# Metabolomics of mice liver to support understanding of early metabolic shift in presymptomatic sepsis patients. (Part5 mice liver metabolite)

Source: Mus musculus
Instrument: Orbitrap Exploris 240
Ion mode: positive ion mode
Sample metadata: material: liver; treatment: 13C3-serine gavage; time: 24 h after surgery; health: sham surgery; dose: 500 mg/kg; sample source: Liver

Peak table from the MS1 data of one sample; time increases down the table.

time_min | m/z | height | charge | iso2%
5.63 | 368.145 | 4.2e5 | - | -
5.63 | 376.263 | 3.7e5 | - | -
5.63 | 357.866 | 2.3e5 | 3 | -
5.63 | 157.134 | 2.1e5 | - | -
5.63 | 331.197 | 1.8e5 | - | -
5.63 | 225.121 | 1.7e5 | - | -
5.64 | 316.212 | 9.1e5 | - | -
5.64 | 290.171 | 4.7e5 | - | -
5.64 | 399.266 | 4.3e5 | - | -
5.64 | 530.265 | 3.5e5 | 2 | -
5.64 | 221.092 | 3.1e5 | - | -
5.64 | 419.779 | 3.0e5 | - | -
5.64 | 396.874 | 2.2e5 | 3 | -
5.64 | 312.153 | 1.7e5 | - | -
5.65 | 275.100 | 1.5e6 | - | -
5.65 | 302.196 | 1.3e6 | 1 | -
5.65 | 295.129 | 1.1e6 | 1 | -
5.65 | 118.086 | 8.6e5 | - | -
5.65 | 136.076 | 8.4e5 | - | -
5.65 | 236.092 | 2.2e5 | - | -
5.65 | 418.266 | 2.2e5 | - | -
5.66 | 465.743 | 8.0e5 | 2 | -
5.66 | 153.041 | 6.6e5 | - | -
5.66 | 291.070 | 5.8e5 | - | -
5.66 | 331.234 | 3.2e5 | - | -
5.66 | 269.088 | 2.4e5 | - | -
5.68 | 549.781 | 9.3e5 | 2 | -
5.68 | 89.060 | 8.6e5 | - | -
5.68 | 133.086 | 7.7e5 | - | -
5.68 | 217.105 | 4.1e5 | - | -
5.68 | 177.112 | 2.9e5 | - | -
5.68 | 319.140 | 2.3e5 | - | -
5.68 | 390.188 | 2.3e5 | - | -
5.68 | 303.132 | 2.1e5 | - | -
5.68 | 449.790 | 2.1e5 | - | -
5.68 | 107.070 | 2.0e5 | - | -
5.68 | 398.142 | 1.8e5 | - | -
5.68 | 274.176 | 1.8e5 | - | -
5.69 | 477.293 | 1.1e6 | 2 | -
5.69 | 292.133 | 8.5e5 | - | -
5.69 | 241.116 | 6.9e5 | - | -
5.69 | 378.212 | 4.7e5 | - | -
5.69 | 401.287 | 3.9e5 | - | -
5.69 | 132.102 | 3.6e5 | - | -
5.69 | 173.128 | 3.3e5 | - | -
5.69 | 389.251 | 3.3e5 | - | -
5.69 | 380.217 | 3.0e5 | 2 | -
5.69 | 382.245 | 3.0e5 | - | -
5.69 | 201.123 | 2.8e5 | - | -
5.69 | 359.240 | 2.8e5 | - | -
5.69 | 399.253 | 2.4e5 | - | -
5.69 | 189.123 | 2.4e5 | - | -
5.69 | 346.138 | 2.3e5 | - | -
5.69 | 362.192 | 2.0e5 | - | -
5.69 | 222.144 | 1.6e5 | - | -
5.70 | 324.155 | 8.5e5 | - | -
5.70 | 377.146 | 8.4e5 | 1 | -
5.70 | 549.234 | 7.1e5 | 1 | -
5.70 | 137.046 | 5.3e5 | - | -
5.70 | 251.078 | 5.2e5 | - | -
5.70 | 494.261 | 5.0e5 | 1 | -
5.70 | 444.293 | 3.7e5 | - | -
5.70 | 273.059 | 2.7e5 | - | -
5.70 | 544.314 | 2.6e5 | 2 | -
5.70 | 480.714 | 2.4e5 | - | -
5.70 | 331.194 | 1.6e5 | - | -
5.71 | 382.180 | 8.4e5 | 1 | 9
5.71 | 505.611 | 4.7e5 | 3 | -
5.71 | 468.245 | 3.0e5 | 1 | -
5.71 | 445.587 | 1.9e5 | 3 | -
5.71 | 537.817 | 1.6e5 | - | -
5.71 | 248.113 | 1.6e5 | - | -
5.72 | 233.150 | 9.8e5 | - | -
5.72 | 616.322 | 6.6e5 | 3 | -
5.72 | 421.275 | 5.4e5 | 3 | -
5.72 | 631.409 | 3.4e5 | 2 | -
5.72 | 667.877 | 2.5e5 | 2 | -
5.72 | 379.234 | 1.8e5 | - | -
5.72 | 604.219 | 1.8e5 | - | -
5.73 | 225.121 | 8.4e5 | - | -
5.73 | 72.081 | 8.2e5 | - | -
5.73 | 229.118 | 7.0e5 | - | -
5.73 | 104.071 | 3.3e5 | - | -
5.73 | 228.134 | 3.1e5 | - | -
5.73 | 546.793 | 2.2e5 | 2 | -
5.73 | 212.092 | 1.9e5 | - | -
5.74 | 268.127 | 7.2e5 | - | -
5.74 | 340.198 | 6.2e5 | 1 | -
5.74 | 522.667 | 5.8e5 | 3 | -
5.74 | 413.607 | 5.7e5 | 3 | -
5.74 | 357.747 | 5.4e5 | - | -
5.74 | 317.161 | 4.8e5 | - | -
5.74 | 286.176 | 4.3e5 | - | -
5.74 | 373.281 | 3.8e5 | 1 | -
5.74 | 331.234 | 2.3e5 | - | -
5.74 | 619.907 | 2.3e5 | - | -
5.74 | 330.203 | 2.2e5 | - | -
5.74 | 161.071 | 2.2e5 | - | -
5.74 | 315.109 | 1.8e5 | - | -
5.75 | 384.772 | 1.6e6 | 2 | -
5.75 | 256.850 | 5.2e5 | 3 | -
5.75 | 460.217 | 4.0e5 | 2 | -
5.75 | 300.202 | 2.9e5 | - | -
5.75 | 369.219 | 2.8e5 | - | -
5.75 | 558.325 | 2.4e5 | - | -
5.75 | 615.283 | 2.1e5 | 2 | -
5.75 | 361.208 | 1.8e5 | - | -
5.77 | 494.265 | 5.4e5 | 2 | -
5.77 | 505.256 | 3.2e5 | 2 | -
5.77 | 365.182 | 2.9e5 | - | -
5.77 | 273.174 | 2.0e5 | - | -
5.78 | 281.150 | 1.3e6 | 1 | 8
5.78 | 279.134 | 5.7e5 | 1 | -
5.78 | 88.076 | 3.6e5 | - | -
5.78 | 430.229 | 3.1e5 | 2 | -
5.78 | 283.104 | 2.5e5 | - | -
5.78 | 359.241 | 2.3e5 | - | -
5.78 | 473.308 | 2.0e5 | - | -
5.78 | 302.160 | 2.0e5 | - | -
5.78 | 304.187 | 1.8e5 | - | -
5.78 | 162.076 | 1.7e5 | - | -
5.78 | 545.341 | 1.6e5 | - | -
5.79 | 242.150 | 1.9e6 | 1 | -
5.79 | 350.153 | 1.8e6 | 1 | 9
5.79 | 184.097 | 9.2e5 | - | -
5.79 | 360.213 | 6.5e5 | 1 | -
5.79 | 423.224 | 6.5e5 | 1 | -
5.79 | 448.782 | 2.8e5 | 2 | -
5.79 | 401.287 | 2.6e5 | - | -
5.79 | 290.171 | 2.1e5 | - | -
5.79 | 598.308 | 2.1e5 | - | -
5.79 | 415.737 | 2.0e5 | - | -
5.79 | 690.920 | 1.8e5 | - | -
5.79 | 446.273 | 1.8e5 | - | -
5.79 | 246.114 | 1.8e5 | - | -
5.79 | 358.161 | 1.7e5 | - | -
5.79 | 292.130 | 1.6e5 | - | -
5.79 | 332.182 | 1.6e5 | - | -
5.80 | 90.055 | 1.5e6 | - | -
5.80 | 240.079 | 1.0e6 | - | -
5.80 | 258.074 | 9.2e5 | - | -
5.80 | 282.143 | 7.9e5 | 1 | -
5.80 | 269.159 | 4.0e5 | 1 | -
5.80 | 352.187 | 3.6e5 | - | -
5.80 | 221.116 | 2.5e5 | - | -
5.80 | 629.670 | 2.4e5 | 3 | -
5.80 | 333.156 | 2.2e5 | - | -
5.80 | 259.105 | 1.6e5 | - | -
5.81 | 382.197 | 4.7e5 | - | -
5.81 | 517.275 | 4.5e5 | 2 | -
5.81 | 429.725 | 3.1e5 | - | -
5.81 | 501.754 | 2.7e5 | 2 | -
5.81 | 591.300 | 1.8e5 | - | -
5.81 | 379.198 | 1.7e5 | - | -
5.82 | 179.070 | 1.8e6 | - | -
5.82 | 136.076 | 6.0e5 | - | -
5.82 | 218.079 | 4.5e5 | - | -
5.82 | 137.060 | 2.6e5 | - | -
5.82 | 350.172 | 2.1e5 | - | -
5.82 | 104.053 | 2.0e5 | - | -
5.82 | 331.198 | 1.8e5 | - | -
5.82 | 234.177 | 1.6e5 | - | -
5.83 | 265.122 | 1.4e6 | - | -
5.83 | 118.086 | 8.8e5 | - | -
5.83 | 221.170 | 6.3e5 | - | -
5.83 | 297.145 | 3.9e5 | - | -
5.83 | 340.150 | 3.6e5 | - | -
5.83 | 652.605 | 3.5e5 | 2 | -
5.83 | 288.192 | 2.9e5 | - | -
5.83 | 362.132 | 2.6e5 | - | -
5.83 | 206.139 | 2.5e5 | - | -
5.83 | 402.212 | 2.4e5 | 1 | -
5.83 | 409.245 | 1.8e5 | 2 | -
5.83 | 543.825 | 1.8e5 | 2 | -
5.84 | 254.094 | 1.3e6 | - | -
5.84 | 247.129 | 9.6e5 | - | -
5.84 | 659.373 | 6.0e5 | 1 | -
5.84 | 80.049 | 6.0e5 | - | -
5.84 | 143.118 | 5.5e5 | - | -
5.84 | 256.091 | 5.1e5 | - | -
5.84 | 652.855 | 4.4e5 | 2 | -
5.84 | 458.309 | 3.5e5 | 1 | -
5.84 | 471.256 | 3.2e5 | - | -
5.84 | 211.105 | 2.9e5 | - | -
5.84 | 171.113 | 1.6e5 | - | -
5.85 | 120.081 | 6.7e5 | 1 | -
5.85 | 523.257 | 6.2e5 | 2 | -
5.85 | 477.235 | 3.8e5 | 1 | -
5.85 | 300.155 | 3.8e5 | - | -
5.85 | 501.314 | 3.8e5 | - | -
5.85 | 354.195 | 3.7e5 | - | -
5.85 | 208.097 | 3.5e5 | - | -
5.85 | 437.286 | 3.1e5 | 3 | -
5.85 | 245.090 | 2.5e5 | - | -
5.85 | 104.071 | 2.3e5 | - | -
5.85 | 446.240 | 2.1e5 | - | -
5.85 | 346.197 | 2.0e5 | - | -
5.85 | 655.425 | 1.9e5 | - | -
5.85 | 373.256 | 1.9e5 | - | -
5.85 | 320.164 | 1.9e5 | - | -
